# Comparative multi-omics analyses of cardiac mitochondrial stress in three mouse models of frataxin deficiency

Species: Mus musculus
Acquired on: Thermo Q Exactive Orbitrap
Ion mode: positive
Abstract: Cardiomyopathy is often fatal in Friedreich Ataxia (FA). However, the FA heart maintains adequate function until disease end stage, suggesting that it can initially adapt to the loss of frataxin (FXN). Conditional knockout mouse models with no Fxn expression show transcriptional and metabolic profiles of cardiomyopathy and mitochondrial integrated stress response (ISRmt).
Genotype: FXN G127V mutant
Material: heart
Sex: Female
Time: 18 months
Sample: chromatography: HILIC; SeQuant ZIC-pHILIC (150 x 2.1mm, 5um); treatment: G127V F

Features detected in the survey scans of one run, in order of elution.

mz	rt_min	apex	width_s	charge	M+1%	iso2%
168.052	9.16	5.3e4	26	-	-	-
685.203	9.16	5.1e4	12	-	-	-
444.064	9.16	4.9e4	16	-	-	-
263.081	9.16	4.6e4	9	-	-	-
260.113	9.16	4.6e4	5	-	-	-
89.071	9.16	4.5e4	49	-	-	-
368.066	9.16	4.2e4	15	-	-	-
209.078	9.16	3.5e4	14	-	-	-
174.088	9.18	9.6e4	13	-	-	-
144.982	9.18	8.8e4	45	-	-	-
244.129	9.18	8.4e4	11	-	-	-
152.082	9.18	8.0e4	51	-	-	-
369.154	9.18	6.3e4	10	-	-	-
343.066	9.18	5.4e4	11	-	-	-
127.050	9.18	4.8e4	9	-	-	-
248.113	9.18	4.6e4	13	-	-	-
420.332	9.18	4.4e4	46	-	-	-
174.076	9.18	4.3e4	44	-	-	-
245.043	9.18	4.0e4	38	-	-	-
307.062	9.18	3.6e4	22	-	-	-
190.108	9.20	7.7e4	39	-	-	-
439.147	9.20	6.8e4	10	-	-	-
147.169	9.20	6.7e4	32	-	-	-
230.114	9.20	4.8e4	11	-	-	-
299.990	9.20	4.3e4	21	-	-	-
201.124	9.20	4.2e4	14	-	-	-
122.056	9.20	4.1e4	7	-	-	-
263.055	9.20	4.0e4	9	-	-	-
128.082	9.20	4.0e4	41	-	-	-
466.046	9.20	3.9e4	15	-	-	-
195.088	9.20	3.8e4	20	-	-	-
220.118	9.20	3.8e4	39	-	-	-
552.215	9.20	3.6e4	6	-	-	-
131.082	9.22	1.1e5	53	-	-	-
324.034	9.22	7.1e4	22	-	-	-
431.141	9.22	6.7e4	9	-	-	-
159.158	9.22	6.6e4	63	-	-	-
327.008	9.22	6.2e4	27	-	-	-
129.139	9.22	5.9e4	42	-	-	-
145.097	9.22	5.2e4	39	-	-	-
158.013	9.22	4.6e4	44	-	-	-
185.053	9.22	4.6e4	6	-	-	-
137.059	9.22	4.3e4	40	-	-	-
123.040	9.22	4.1e4	17	-	-	-
248.149	9.22	3.7e4	35	-	-	-
216.227	9.22	3.6e4	23	-	-	-
172.116	9.22	3.5e4	37	-	-	-
140.071	9.22	3.4e4	30	-	-	-
213.124	9.22	3.4e4	16	-	-	-
158.118	9.22	3.3e4	37	-	-	-
186.996	9.22	3.0e4	30	-	-	-
158.165	9.24	1.9e5	45	-	-	-
204.098	9.24	1.1e5	15	-	-	-
157.061	9.24	1.0e5	15	-	-	-
185.092	9.24	6.6e4	24	-	-	-
203.103	9.24	6.5e4	14	-	-	-
165.114	9.24	6.3e4	41	-	-	-
170.970	9.24	5.7e4	11	-	-	-
324.077	9.24	5.6e4	11	-	-	-
318.072	9.24	5.3e4	12	-	-	-
188.128	9.24	5.1e4	17	-	-	-
103.131	9.24	4.5e4	53	-	-	-
224.113	9.24	4.1e4	15	-	-	-
147.113	9.24	3.9e4	32	-	-	-
270.049	9.24	3.4e4	15	-	-	-
207.124	9.24	3.4e4	34	-	-	-
196.035	9.24	3.2e4	10	-	-	-
302.095	9.26	7.9e4	14	-	-	-
417.150	9.26	5.3e4	13	-	-	-
205.127	9.26	4.1e4	35	-	-	-
181.015	9.26	4.1e4	37	-	-	-
453.123	9.26	4.0e4	10	-	-	-
112.112	9.26	3.2e4	18	-	-	-
147.092	9.26	3.2e4	34	-	-	-
218.154	9.26	2.6e4	35	-	-	-
178.050	9.26	2.5e4	35	-	-	-
94.065	9.26	2.5e4	35	-	-	-
197.090	9.29	1.1e5	13	-	-	-
84.081	9.29	8.5e4	28	-	-	-
103.087	9.29	7.2e4	40	-	-	-
219.145	9.29	6.7e4	13	-	-	-
225.196	9.29	4.5e4	49	-	-	-
112.076	9.29	4.4e4	42	-	-	-
122.547	9.29	4.4e4	9	-	-	-
159.100	9.29	4.4e4	39	-	-	-
153.102	9.29	3.6e4	34	-	-	-
260.044	9.29	3.2e4	40	-	-	-
142.050	9.29	3.1e4	34	-	-	-
167.118	9.29	2.8e4	22	-	-	-
172.133	9.29	2.6e4	39	-	-	-
184.062	9.29	2.6e4	10	-	-	-
102.034	9.31	5.7e4	8	-	-	-
172.119	9.31	4.7e4	31	-	-	-
127.100	9.31	3.6e4	19	-	-	-
199.108	9.31	3.5e4	39	-	-	-
219.072	9.31	3.4e4	9	-	-	-
130.123	9.31	2.8e4	26	-	-	-
160.181	9.31	2.6e4	25	-	-	-
141.005	9.31	2.5e4	12	-	-	-
125.090	9.31	2.5e4	29	-	-	-
